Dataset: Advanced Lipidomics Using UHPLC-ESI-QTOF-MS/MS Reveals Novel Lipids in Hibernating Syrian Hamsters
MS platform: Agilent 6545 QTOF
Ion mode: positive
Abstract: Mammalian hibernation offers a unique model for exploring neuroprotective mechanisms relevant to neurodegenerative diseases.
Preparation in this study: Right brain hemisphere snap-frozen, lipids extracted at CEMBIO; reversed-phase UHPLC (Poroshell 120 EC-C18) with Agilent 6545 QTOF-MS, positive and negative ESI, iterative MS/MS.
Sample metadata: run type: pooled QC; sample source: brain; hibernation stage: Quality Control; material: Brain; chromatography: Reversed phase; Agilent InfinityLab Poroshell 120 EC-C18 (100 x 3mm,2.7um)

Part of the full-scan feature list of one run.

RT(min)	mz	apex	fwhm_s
12.00	822.681	1.9e4	3
12.00	744.590	1.7e4	4
12.00	762.645	1.3e4	4
12.00	898.745	1.3e4	3
12.00	141.139	1.2e4	379
12.00	822.599	1.1e4	4
12.01	793.617	3.4e4	4
12.01	770.607	1.9e4	4
12.01	864.647	1.4e4	5
12.01	127.123	1.1e4	382
12.03	870.752	3.2e5	3
12.03	808.622	3.9e4	4
12.03	830.603	1.2e4	5
12.05	834.681	3.8e5	4
12.05	721.508	2.8e5	22
12.05	812.699	2.6e5	4
12.05	844.734	1.4e4	4
12.05	786.681	1.4e4	4
12.05	680.665	1.2e4	5
12.05	809.662	1.1e4	7
12.06	947.286	3.7e4	3
12.06	846.679	3.5e4	4
12.06	664.457	3.2e4	24
12.06	824.696	1.7e4	4
12.06	882.750	1.5e4	4
12.06	906.259	1.2e4	3
12.06	670.577	1.1e4	5
12.06	798.677	8.7e3	5
12.08	815.701	2.0e5	5
12.08	692.666	4.6e4	6
12.08	837.683	4.0e4	5
12.08	573.466	3.3e4	18
12.08	672.592	2.6e4	5
12.08	953.734	1.4e4	5
12.08	820.662	1.3e4	7
12.08	846.621	8.5e3	22
12.10	651.651	1.7e4	5
12.10	706.682	1.0e4	4
12.10	677.547	9.6e3	5
12.11	876.690	2.9e4	3
